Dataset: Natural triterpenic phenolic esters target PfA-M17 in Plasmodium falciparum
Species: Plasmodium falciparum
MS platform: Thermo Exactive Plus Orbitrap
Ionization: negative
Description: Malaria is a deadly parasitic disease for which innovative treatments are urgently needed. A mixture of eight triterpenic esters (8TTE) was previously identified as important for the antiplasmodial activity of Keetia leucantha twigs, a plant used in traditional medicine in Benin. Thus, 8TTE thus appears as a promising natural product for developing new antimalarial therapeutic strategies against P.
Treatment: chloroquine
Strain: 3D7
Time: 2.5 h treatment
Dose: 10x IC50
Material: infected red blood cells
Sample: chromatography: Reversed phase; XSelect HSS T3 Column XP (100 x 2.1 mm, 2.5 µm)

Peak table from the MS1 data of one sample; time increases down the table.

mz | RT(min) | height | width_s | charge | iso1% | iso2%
129.038 | 8.20 | 3.3e6 | 4 | 1 | 2 | -
126.019 | 8.20 | 3.2e6 | 4 | 1 | 5 | 4
334.032 | 8.20 | 2.0e6 | 7 | 1 | 11 | 2
155.001 | 8.20 | 1.9e6 | 11 | 1 | 3 | 4
146.961 | 8.20 | 1.2e6 | 8 | - | - | -
92.928 | 8.20 | 9.1e5 | 11 | - | - | -
171.006 | 8.20 | 8.6e5 | 15 | - | - | -
96.969 | 8.21 | 4.3e6 | 7 | - | - | -
129.038 | 8.21 | 3.5e6 | 4 | 1 | 2 | -
134.894 | 8.22 | 1.5e6 | 5 | - | - | -
103.040 | 8.23 | 1.5e6 | 7 | - | - | -
119.035 | 8.23 | 1.0e6 | 84 | - | - | -
229.011 | 8.23 | 9.6e5 | 9 | 1 | 7 | -
134.894 | 8.24 | 1.6e6 | 8 | - | - | -
92.928 | 8.24 | 1.1e6 | 2 | - | - | -
204.091 | 8.24 | 1.1e6 | 51 | 1 | 11 | -
259.021 | 8.24 | 7.1e5 | 8 | 1 | 7 | -
256.093 | 8.24 | 5.5e5 | 5 | - | - | -
132.946 | 8.25 | 1.6e6 | 22 | - | - | -
287.051 | 8.25 | 1.2e6 | 6 | 1 | 11 | -
96.969 | 8.26 | 4.6e6 | 4 | - | - | -
184.001 | 8.28 | 1.4e6 | 8 | 1 | 4 | -
96.969 | 8.31 | 5.1e6 | 4 | - | - | -
103.040 | 8.32 | 1.8e6 | 2 | - | - | -
92.928 | 8.33 | 1.2e6 | 5 | - | - | -
154.928 | 8.33 | 8.8e5 | 25 | - | - | -
94.925 | 8.33 | 7.8e5 | 17 | - | - | -
321.230 | 8.33 | 5.4e5 | 26 | 1 | 16 | 30
216.092 | 8.34 | 2.2e6 | 25 | 1 | 10 | 69
134.894 | 8.35 | 1.4e6 | 2 | - | - | -
267.065 | 8.37 | 8.0e5 | 14 | 1 | 9 | 6
89.024 | 8.39 | 5.5e6 | 3 | 1 | 4 | -
249.054 | 8.40 | 5.4e6 | 7 | 1 | 9 | 5
96.969 | 8.41 | 5.6e6 | 2 | - | - | -
168.990 | 8.42 | 4.2e6 | 12 | 1 | 4 | 1
284.154 | 8.42 | 6.9e5 | 27 | - | - | -
89.024 | 8.46 | 4.6e6 | 2 | - | - | -
134.894 | 8.46 | 1.3e6 | 3 | - | - | -
499.251 | 8.46 | 6.3e5 | 5 | 1 | 22 | -
239.058 | 8.47 | 1.9e6 | 6 | 1 | 12 | 35
116.972 | 8.52 | 1.3e6 | 21 | - | - | -
283.069 | 8.53 | 9.2e5 | 6 | 1 | 10 | 31
116.893 | 8.55 | 1.9e6 | 2 | - | - | -
94.925 | 8.55 | 8.0e5 | 10 | - | - | -
114.895 | 8.56 | 1.7e6 | 3 | - | - | -
116.972 | 8.56 | 1.3e6 | 3 | - | - | -
223.019 | 8.56 | 8.6e5 | 20 | 1 | 8 | -
217.002 | 8.56 | 8.4e5 | 23 | 1 | 7 | -
195.042 | 8.57 | 1.7e6 | 27 | 1 | 8 | 32
156.990 | 8.57 | 5.7e5 | 25 | - | - | -
116.893 | 8.58 | 2.4e6 | 2 | - | - | -
211.073 | 8.58 | 2.1e6 | 26 | 1 | 8 | 32
118.890 | 8.58 | 6.7e5 | 5 | - | - | -
194.095 | 8.59 | 1.5e6 | 15 | - | - | -
100.040 | 8.61 | 6.0e5 | 24 | - | - | -
89.024 | 8.63 | 3.2e6 | 7 | - | - | -
103.040 | 8.63 | 2.5e6 | 4 | - | - | -
217.082 | 8.63 | 1.3e6 | 7 | 1 | 10 | -
342.052 | 8.64 | 6.4e5 | 13 | - | - | -
100.040 | 8.65 | 7.5e5 | 2 | - | - | -
307.074 | 8.66 | 1.1e6 | 11 | - | - | -
103.040 | 8.70 | 2.2e6 | 3 | - | - | -
306.083 | 8.74 | 1.3e6 | 12 | 1 | 10 | -
160.061 | 8.77 | 2.3e6 | 2 | - | - | -
404.052 | 8.79 | 1.0e6 | 16 | 1 | 10 | -
328.057 | 8.80 | 3.2e6 | 9 | 1 | 11 | 4
322.170 | 8.80 | 1.0e6 | 6 | 1 | 19 | 64
115.040 | 8.81 | 6.6e5 | 8 | 1 | 6 | -
364.034 | 8.81 | 6.0e5 | 8 | 1 | 12 | 34
160.061 | 8.82 | 3.9e6 | 5 | 1 | 6 | 1
96.969 | 8.83 | 4.8e6 | 4 | - | - | -
89.024 | 8.83 | 3.7e6 | 27 | - | - | -
200.097 | 8.83 | 1.1e6 | 15 | 1 | 10 | 74
168.990 | 8.85 | 2.1e6 | 13 | 1 | 4 | 1
116.972 | 8.85 | 1.6e6 | 5 | - | - | -
273.037 | 8.85 | 7.9e5 | 12 | 1 | 8 | -
216.092 | 8.87 | 1.2e6 | 20 | 1 | 9 | -
134.894 | 8.87 | 5.9e5 | 21 | - | - | -
96.969 | 8.88 | 5.4e6 | 11 | - | - | -
103.040 | 8.91 | 4.2e6 | 2 | 1 | 5 | -
211.074 | 8.91 | 2.4e6 | 23 | - | - | -
195.042 | 8.91 | 1.9e6 | 23 | - | - | -
197.039 | 8.91 | 6.3e5 | 23 | 1 | 9 | -
284.154 | 8.91 | 6.1e5 | 21 | - | - | -
218.089 | 8.92 | 8.5e5 | 20 | - | - | -
196.092 | 8.92 | 8.1e5 | 24 | - | - | -
213.071 | 8.92 | 7.8e5 | 23 | - | - | -
94.925 | 8.92 | 6.7e5 | 19 | - | - | -
103.040 | 8.93 | 4.0e6 | 2 | 1 | 5 | -
194.095 | 8.93 | 2.3e6 | 24 | - | - | -
116.972 | 8.98 | 2.0e6 | 10 | - | - | -
154.928 | 8.98 | 1.2e6 | 19 | - | - | -
127.001 | 8.98 | 1.2e6 | 21 | - | - | -
92.928 | 8.98 | 1.0e6 | 20 | - | - | -
116.928 | 8.98 | 7.9e5 | 23 | - | - | -
118.969 | 8.98 | 7.0e5 | 20 | - | - | -
223.019 | 9.03 | 2.4e6 | 19 | 1 | 7 | -
219.087 | 9.03 | 1.5e6 | 27 | 1 | 11 | -
178.972 | 9.03 | 1.3e6 | 18 | - | - | -
171.027 | 9.03 | 8.0e5 | 21 | - | - | -
116.972 | 9.04 | 1.9e6 | 6 | 1 | 3 | -
160.998 | 9.04 | 1.0e6 | 20 | 1 | 5 | -
201.025 | 9.04 | 8.0e5 | 23 | - | - | -
229.082 | 9.04 | 7.0e5 | 7 | 1 | 10 | -
103.040 | 9.05 | 4.8e6 | 9 | - | - | -
159.066 | 9.06 | 6.6e5 | 25 | 1 | 8 | -
214.181 | 9.07 | 5.3e5 | 24 | - | - | -
185.042 | 9.08 | 1.7e6 | 19 | 1 | 7 | -
156.990 | 9.08 | 1.1e6 | 23 | - | - | -
169.048 | 9.08 | 8.1e5 | 18 | 1 | 7 | -
235.118 | 9.08 | 6.2e5 | 32 | 1 | 11 | -
158.118 | 9.09 | 1.5e6 | 21 | 1 | 9 | -
87.008 | 9.09 | 1.5e6 | 12 | 1 | 4 | -
468.128 | 9.09 | 6.7e5 | 7 | 1 | 17 | -
130.050 | 9.11 | 2.8e6 | 4 | - | - | -
103.040 | 9.12 | 4.0e6 | 4 | - | - | -
97.965 | 9.13 | 1.8e6 | 2 | - | - | -
119.947 | 9.13 | 1.1e6 | 3 | - | - | -
99.962 | 9.13 | 6.6e5 | 3 | - | - | -
124.984 | 9.14 | 3.0e6 | 2 | - | - | -
188.017 | 9.14 | 9.2e5 | 4 | 1 | 5 | -
124.983 | 9.15 | 5.5e6 | 2 | - | - | -
130.050 | 9.16 | 2.8e6 | 4 | 1 | 5 | -
254.135 | 9.21 | 7.9e5 | 7 | 1 | 9 | -
159.965 | 9.22 | 8.3e5 | 11 | - | - | -
161.913 | 9.22 | 6.3e5 | 10 | - | - | -
308.124 | 9.26 | 5.6e5 | 14 | - | - | -
155.009 | 9.27 | 1.9e6 | 2 | - | - | -
143.991 | 9.29 | 2.7e6 | 9 | 1 | 3 | 1
188.017 | 9.31 | 1.2e6 | 5 | 1 | 4 | -
119.947 | 9.31 | 1.0e6 | 5 | - | - | -
171.986 | 9.31 | 1.0e6 | 5 | 1 | 3 | -
245.113 | 9.33 | 6.7e5 | 10 | 1 | 11 | -
111.020 | 9.34 | 1.1e6 | 7 | 1 | 5 | 3
96.969 | 9.36 | 4.0e6 | 2 | - | - | -
115.040 | 9.37 | 1.1e6 | 9 | 1 | 6 | -
223.019 | 9.38 | 2.8e6 | 14 | 1 | 7 | 2
89.024 | 9.38 | 2.1e6 | 13 | 1 | 4 | -
194.095 | 9.38 | 1.8e6 | 19 | 1 | 10 | 37
219.087 | 9.38 | 1.6e6 | 17 | 1 | 10 | -
116.972 | 9.38 | 1.3e6 | 13 | - | - | -
195.042 | 9.38 | 9.8e5 | 14 | 1 | 9 | 38
160.998 | 9.38 | 7.6e5 | 15 | 1 | 5 | 34
171.027 | 9.38 | 7.3e5 | 17 | - | - | -
154.928 | 9.38 | 7.1e5 | 14 | - | - | -
87.008 | 9.39 | 5.4e6 | 4 | - | - | -
211.074 | 9.39 | 1.3e6 | 14 | 1 | 10 | -
159.066 | 9.39 | 7.1e5 | 15 | 1 | 8 | -
96.969 | 9.41 | 4.6e6 | 5 | - | - | -
185.042 | 9.42 | 2.5e6 | 20 | - | - | -
155.001 | 9.42 | 7.6e5 | 15 | - | - | -
181.009 | 9.42 | 7.0e5 | 17 | 1 | 6 | 8
217.002 | 9.43 | 2.6e6 | 14 | - | - | -
178.972 | 9.43 | 1.6e6 | 18 | - | - | -
156.990 | 9.43 | 1.3e6 | 15 | 1 | 4 | -
127.001 | 9.43 | 1.2e6 | 14 | - | - | -
174.956 | 9.43 | 7.4e5 | 54 | - | - | -
99.006 | 9.43 | 6.9e5 | 12 | - | - | -
169.048 | 9.44 | 1.1e6 | 19 | - | - | -
155.032 | 9.44 | 5.5e5 | 19 | - | - | -
96.969 | 9.48 | 4.6e6 | 4 | - | - | -
218.139 | 9.49 | 4.3e6 | 14 | 1 | 12 | -
158.118 | 9.49 | 2.8e6 | 18 | 1 | 9 | -
200.165 | 9.49 | 2.1e6 | 9 | - | - | -
100.040 | 9.49 | 1.2e6 | 15 | - | - | -
116.928 | 9.49 | 8.7e5 | 19 | - | - | -
110.975 | 9.49 | 7.2e5 | 6 | - | - | -
121.031 | 9.49 | 7.2e5 | 14 | - | - | -
169.011 | 9.50 | 3.1e6 | 11 | - | - | -
158.025 | 9.50 | 1.8e6 | 14 | 2 | 10 | -
144.967 | 9.50 | 7.0e5 | 19 | - | - | -
214.181 | 9.54 | 3.0e6 | 9 | - | - | -
300.135 | 9.54 | 1.1e6 | 7 | 1 | 17 | 81
217.002 | 9.55 | 2.8e6 | 9 | 1 | 7 | -
313.080 | 9.55 | 1.4e6 | 17 | 1 | 10 | -
267.065 | 9.55 | 8.3e5 | 8 | 1 | 8 | 4
214.181 | 9.58 | 3.5e6 | 2 | - | - | -
197.006 | 9.58 | 1.3e6 | 4 | - | - | -
339.039 | 9.59 | 2.6e6 | 8 | 1 | 8 | 5
237.091 | 9.59 | 8.2e5 | 11 | 1 | 10 | -
200.165 | 9.60 | 3.1e6 | 7 | 1 | 12 | -
218.139 | 9.60 | 3.1e6 | 9 | - | - | -
201.025 | 9.60 | 1.1e6 | 24 | - | - | -
230.175 | 9.60 | 6.9e5 | 20 | 1 | 12 | -
169.011 | 9.61 | 4.0e6 | 9 | 1 | 5 | -
158.118 | 9.61 | 2.2e6 | 2 | - | - | -
213.038 | 9.61 | 1.0e6 | 10 | 1 | 9 | -
206.967 | 9.62 | 6.2e5 | 10 | - | - | -
197.006 | 9.64 | 3.1e6 | 5 | 1 | 7 | 1
158.118 | 9.64 | 1.9e6 | 6 | - | - | -
662.123 | 9.71 | 5.8e5 | 10 | 1 | 17 | -
540.052 | 9.75 | 2.8e6 | 9 | 1 | 17 | 3
158.118 | 9.75 | 5.5e5 | 5 | - | - | -
993.653 | 9.76 | 3.6e6 | 7 | 2 | 75 | -
601.077 | 9.76 | 9.2e5 | 7 | 2 | 44 | -
662.129 | 9.77 | 6.3e5 | 9 | 1 | 19 | 4
213.016 | 9.78 | 6.6e5 | 4 | - | - | -
213.016 | 9.85 | 1.7e6 | 4 | 1 | 6 | 1
158.118 | 9.86 | 2.1e6 | 2 | - | - | -
218.139 | 9.88 | 3.2e6 | 28 | - | - | -
223.019 | 9.89 | 1.6e6 | 4 | - | - | -
158.118 | 9.96 | 2.9e6 | 31 | 1 | 8 | -
306.076 | 9.96 | 1.1e6 | 30 | 1 | 11 | 4
230.175 | 9.96 | 1.0e6 | 29 | 1 | 12 | -
309.109 | 9.96 | 1.0e6 | 8 | 1 | 12 | -
194.095 | 9.96 | 7.5e5 | 26 | 1 | 8 | -
263.070 | 9.96 | 5.7e5 | 7 | 1 | 8 | -
320.091 | 10.02 | 3.4e6 | 8 | 1 | 12 | 4
259.129 | 10.06 | 7.6e5 | 14 | 1 | 13 | -
200.165 | 10.07 | 4.5e6 | 25 | - | - | -
245.114 | 10.07 | 2.2e6 | 11 | 1 | 11 | 2
173.002 | 10.07 | 1.4e6 | 8 | 1 | 6 | 5
181.009 | 10.07 | 6.4e5 | 29 | - | - | -
217.002 | 10.10 | 3.5e6 | 29 | - | - | -
223.019 | 10.10 | 2.9e6 | 22 | 1 | 7 | -
178.972 | 10.10 | 1.3e6 | 30 | - | - | -
156.990 | 10.10 | 8.2e5 | 31 | - | - | -
174.956 | 10.10 | 7.0e5 | 34 | - | - | -
282.168 | 10.10 | 6.9e5 | 24 | - | - | -
201.168 | 10.10 | 5.6e5 | 26 | - | - | -
272.139 | 10.11 | 5.5e5 | 26 | - | - | -
373.306 | 10.17 | 6.7e5 | 31 | 1 | 24 | -
405.031 | 10.19 | 2.1e6 | 8 | 1 | 12 | 3
647.063 | 10.19 | 1.3e6 | 6 | 1 | 22 | 5
421.005 | 10.19 | 1.2e6 | 8 | 1 | 11 | -
345.010 | 10.19 | 7.8e5 | 7 | - | - | -
377.113 | 10.20 | 6.0e5 | 8 | 1 | 14 | -
276.198 | 10.28 | 4.6e6 | 22 | 1 | 14 | 1
275.202 | 10.29 | 1.1e6 | 27 | 1 | 15 | 59
310.168 | 10.29 | 9.4e5 | 25 | 1 | 12 | 4
127.001 | 10.29 | 5.4e5 | 31 | - | - | -
223.019 | 10.30 | 2.9e6 | 5 | - | - | -
185.043 | 10.30 | 2.5e6 | 28 | - | - | -
218.139 | 10.30 | 2.1e6 | 18 | - | - | -
155.032 | 10.30 | 1.3e6 | 9 | 1 | 7 | -
274.202 | 10.30 | 1.0e6 | 31 | - | - | -
116.928 | 10.30 | 8.2e5 | 54 | - | - | -
242.176 | 10.30 | 7.3e5 | 20 | 1 | 12 | -
312.158 | 10.30 | 7.0e5 | 28 | 1 | 15 | -
429.369 | 10.30 | 6.2e5 | 22 | 1 | 27 | -
390.285 | 10.30 | 6.1e5 | 27 | 1 | 24 | -
378.187 | 10.30 | 5.4e5 | 25 | 1 | 17 | -
115.040 | 10.34 | 1.2e6 | 11 | 1 | 6 | -
369.021 | 10.35 | 1.0e6 | 3 | 1 | 9 | -
695.085 | 10.36 | 1.2e6 | 3 | 1 | 21 | -
141.092 | 10.36 | 8.6e5 | 107 | 1 | 10 | -
445.016 | 10.36 | 5.4e5 | 3 | - | - | -
289.213 | 10.38 | 1.3e6 | 24 | 1 | 16 | -
665.104 | 10.38 | 9.0e5 | 3 | 1 | 22 | -
259.129 | 10.39 | 4.7e6 | 5 | 1 | 11 | -
339.039 | 10.39 | 1.6e6 | 6 | 1 | 8 | 6
294.254 | 10.39 | 1.5e6 | 5 | 1 | 19 | -
229.011 | 10.39 | 1.3e6 | 4 | 1 | 6 | -
344.243 | 10.39 | 7.2e5 | 5 | 1 | 19 | 45
210.149 | 10.39 | 6.8e5 | 6 | 1 | 13 | -
609.084 | 10.39 | 6.5e5 | 4 | 1 | 16 | -
158.025 | 10.40 | 3.3e6 | 5 | - | - | -
345.239 | 10.40 | 1.8e6 | 5 | 1 | 18 | -
523.082 | 10.40 | 1.1e6 | 3 | 1 | 13 | -
270.170 | 10.40 | 8.8e5 | 394 | - | - | -
136.076 | 10.40 | 8.8e5 | 4 | 1 | 8 | -
290.197 | 10.40 | 8.7e5 | 5 | 1 | 17 | -
212.129 | 10.40 | 8.4e5 | 5 | 1 | 12 | -
285.218 | 10.40 | 6.2e5 | 5 | 1 | 20 | -
343.040 | 10.41 | 2.1e6 | 5 | 1 | 9 | 2
321.194 | 10.41 | 1.3e6 | 6 | 1 | 17 | 29
359.291 | 10.41 | 8.3e5 | 6 | 1 | 18 | -
248.032 | 10.41 | 7.7e5 | 5 | - | - | -
237.091 | 10.41 | 7.7e5 | 6 | 1 | 10 | -
240.160 | 10.41 | 5.7e5 | 8 | 1 | 16 | -
234.975 | 10.43 | 1.1e6 | 30 | 1 | 8 | 38
174.898 | 10.43 | 6.0e5 | 11 | - | - | -
201.025 | 10.44 | 3.9e6 | 4 | - | - | -
172.900 | 10.44 | 6.4e5 | 8 | - | - | -
202.987 | 10.45 | 7.2e5 | 15 | - | - | -
261.079 | 10.47 | 4.0e6 | 8 | 1 | 15 | 31
201.025 | 10.47 | 4.0e6 | 10 | 1 | 7 | 16
299.005 | 10.47 | 1.9e6 | 21 | 1 | 9 | -
283.028 | 10.47 | 8.7e5 | 19 | 1 | 6 | 15
297.056 | 10.48 | 6.3e5 | 13 | - | - | -
245.034 | 10.48 | 6.3e5 | 19 | 1 | 9 | -
329.082 | 10.50 | 2.2e6 | 14 | - | - | -
331.079 | 10.50 | 1.4e6 | 14 | 1 | 16 | 16
199.001 | 10.51 | 7.9e5 | 5 | - | - | -
145.050 | 10.54 | 1.9e6 | 7 | 1 | 8 | -
130.944 | 10.54 | 5.7e5 | 39 | - | - | -
248.032 | 10.55 | 5.2e6 | 4 | 1 | 9 | 1
230.022 | 10.55 | 7.1e5 | 5 | 1 | 8 | -
148.007 | 10.59 | 7.4e5 | 8 | 1 | 4 | 7
205.028 | 10.60 | 6.9e5 | 8 | - | - | -
337.044 | 10.64 | 7.5e5 | 6 | 1 | 12 | -
218.139 | 10.67 | 2.2e6 | 7 | - | - | -
200.165 | 10.68 | 1.5e6 | 14 | - | - | -
129.055 | 10.68 | 7.2e5 | 21 | 1 | 6 | -
218.139 | 10.74 | 2.2e6 | 11 | - | - | -
217.107 | 10.78 | 9.4e5 | 64 | - | - | -
226.144 | 10.80 | 1.6e6 | 27 | 1 | 13 | -
245.113 | 10.82 | 1.4e6 | 7 | 1 | 12 | -
217.002 | 10.85 | 5.1e6 | 7 | - | - | -
223.019 | 10.85 | 1.2e6 | 5 | - | - | -
117.019 | 10.94 | 1.3e6 | 5 | - | - | -
218.139 | 10.96 | 2.2e6 | 7 | - | - | -
223.019 | 10.96 | 1.2e6 | 7 | - | - | -
199.022 | 10.99 | 1.8e6 | 2 | - | - | -
118.022 | 11.04 | 3.6e6 | 5 | 1 | 1 | -
199.022 | 11.04 | 3.1e6 | 5 | 1 | 6 | -
257.027 | 11.04 | 2.5e6 | 5 | 1 | 10 | 2
423.151 | 11.04 | 9.7e5 | 6 | 1 | 20 | -
218.139 | 11.07 | 1.8e6 | 5 | - | - | -
394.656 | 11.12 | 5.5e5 | 6 | 1 | 8 | -
201.025 | 11.13 | 9.4e5 | 31 | - | - | -
233.102 | 11.14 | 3.0e6 | 5 | - | - | -
218.139 | 11.14 | 2.2e6 | 4 | - | - | -
200.165 | 11.14 | 1.9e6 | 7 | - | - | -
117.055 | 11.14 | 8.8e5 | 10 | 1 | 7 | -
352.063 | 11.15 | 7.8e5 | 6 | 1 | 13 | 9
219.086 | 11.16 | 8.5e5 | 5 | - | - | -
217.002 | 11.21 | 3.0e6 | 15 | - | - | -
200.165 | 11.22 | 2.1e6 | 5 | - | - | -
494.188 | 11.30 | 9.8e5 | 6 | 1 | 22 | -
178.080 | 11.31 | 5.4e5 | 25 | 1 | 14 | -
195.033 | 11.33 | 4.1e6 | 3 | 1 | 8 | 5
218.139 | 11.35 | 2.5e6 | 15 | - | - | -
473.188 | 11.35 | 6.2e5 | 14 | - | - | -
129.055 | 11.37 | 2.3e6 | 3 | - | - | -
129.055 | 11.40 | 2.7e6 | 5 | 1 | 6 | -
209.058 | 11.40 | 1.5e6 | 13 | - | - | -
173.081 | 11.41 | 3.0e6 | 9 | - | - | -
428.058 | 11.41 | 6.1e5 | 6 | 1 | 14 | -
693.117 | 11.41 | 5.6e5 | 5 | 1 | 24 | -
279.098 | 11.44 | 7.1e5 | 5 | 1 | 15 | -
276.198 | 11.45 | 4.1e6 | 35 | 1 | 14 | 6
429.369 | 11.45 | 5.8e5 | 29 | - | - | -
122.024 | 11.46 | 3.8e6 | 3 | 1 | 6 | -
218.102 | 11.46 | 5.7e5 | 3 | - | - | -
296.183 | 11.47 | 1.7e6 | 40 | 1 | 16 | -
275.201 | 11.47 | 1.0e6 | 32 | 1 | 15 | 54
390.285 | 11.47 | 7.4e5 | 55 | 1 | 20 | -
218.139 | 11.50 | 2.7e6 | 6 | - | - | -
388.270 | 11.52 | 1.5e6 | 43 | - | - | -
218.103 | 11.54 | 2.8e6 | 6 | 1 | 10 | -
159.066 | 11.54 | 2.6e6 | 7 | 1 | 7 | -
209.058 | 11.55 | 2.7e6 | 9 | - | - | -
197.079 | 11.55 | 2.0e6 | 5 | - | - | -
218.139 | 11.56 | 2.9e6 | 5 | - | - | -
217.002 | 11.61 | 1.5e6 | 25 | - | - | -
218.139 | 11.62 | 3.5e6 | 3 | - | - | -
209.058 | 11.64 | 3.4e6 | 6 | - | - | -
219.086 | 11.64 | 1.8e6 | 66 | - | - | -
131.035 | 11.64 | 1.2e6 | 13 | 1 | 6 | -
242.175 | 11.65 | 9.1e5 | 46 | 1 | 17 | -
209.058 | 11.70 | 3.6e6 | 17 | - | - | -
245.034 | 11.70 | 1.3e6 | 35 | 1 | 11 | -
251.051 | 11.70 | 1.3e6 | 31 | - | - | -
279.082 | 11.70 | 1.0e6 | 27 | 1 | 11 | -
344.280 | 11.70 | 6.8e5 | 67 | - | - | -
262.165 | 11.71 | 1.3e6 | 53 | - | - | -
273.065 | 11.71 | 8.0e5 | 27 | 1 | 12 | -
275.088 | 11.75 | 2.9e6 | 6 | 1 | 12 | 2
218.139 | 11.76 | 4.8e6 | 8 | - | - | -
359.156 | 11.79 | 1.0e6 | 6 | 1 | 17 | -
283.054 | 11.82 | 6.9e5 | 6 | 1 | 10 | -
243.061 | 11.83 | 8.5e5 | 6 | 1 | 10 | -
368.106 | 11.87 | 8.9e5 | 6 | 1 | 16 | -
211.055 | 11.88 | 1.2e6 | 38 | 1 | 10 | -
277.128 | 11.88 | 8.4e5 | 35 | 1 | 13 | -
490.178 | 11.89 | 9.1e5 | 6 | 1 | 18 | -
265.031 | 11.90 | 6.0e5 | 6 | - | - | -
234.106 | 11.91 | 2.6e6 | 37 | - | - | -
488.235 | 11.93 | 3.8e6 | 6 | 1 | 19 | 3
229.046 | 11.93 | 1.9e6 | 6 | 1 | 9 | 4
269.038 | 11.93 | 7.9e5 | 6 | 1 | 9 | -
304.078 | 11.94 | 2.4e6 | 6 | 1 | 11 | -
262.129 | 11.94 | 1.3e6 | 41 | - | - | -
141.017 | 11.95 | 5.4e6 | 3 | - | - | -
232.118 | 11.98 | 3.2e6 | 38 | - | - | -
216.160 | 11.98 | 1.8e6 | 38 | - | - | -
290.160 | 11.98 | 8.5e5 | 45 | - | - | -
247.118 | 11.98 | 6.1e5 | 48 | - | - | -
198.082 | 11.98 | 5.6e5 | 27 | - | - | -
132.030 | 11.99 | 4.5e6 | 2 | - | - | -
200.165 | 11.99 | 2.2e6 | 34 | - | - | -
230.175 | 11.99 | 1.9e6 | 35 | - | - | -
158.118 | 11.99 | 1.8e6 | 32 | - | - | -
208.074 | 11.99 | 5.9e5 | 54 | - | - | -
131.035 | 12.00 | 1.6e6 | 14 | - | - | -
141.016 | 12.01 | 4.7e6 | 5 | - | - | -
318.093 | 12.02 | 1.5e6 | 7 | 1 | 14 | -
359.156 | 12.02 | 8.2e5 | 6 | 1 | 17 | -
275.088 | 12.03 | 4.2e6 | 6 | 1 | 11 | 2
158.009 | 12.06 | 1.2e6 | 7 | 1 | 6 | -
285.070 | 12.06 | 8.8e5 | 8 | 1 | 12 | -
115.003 | 12.06 | 7.2e5 | 7 | - | - | -
274.961 | 12.06 | 6.7e5 | 7 | - | - | -
373.060 | 12.07 | 1.6e6 | 7 | 1 | 12 | -
176.032 | 12.07 | 8.2e5 | 7 | - | - | -
257.038 | 12.10 | 1.6e6 | 9 | - | - | -
161.045 | 12.10 | 7.4e5 | 9 | 1 | 10 | -
363.034 | 12.11 | 2.1e6 | 6 | 1 | 10 | -
230.175 | 12.11 | 1.7e6 | 5 | - | - | -
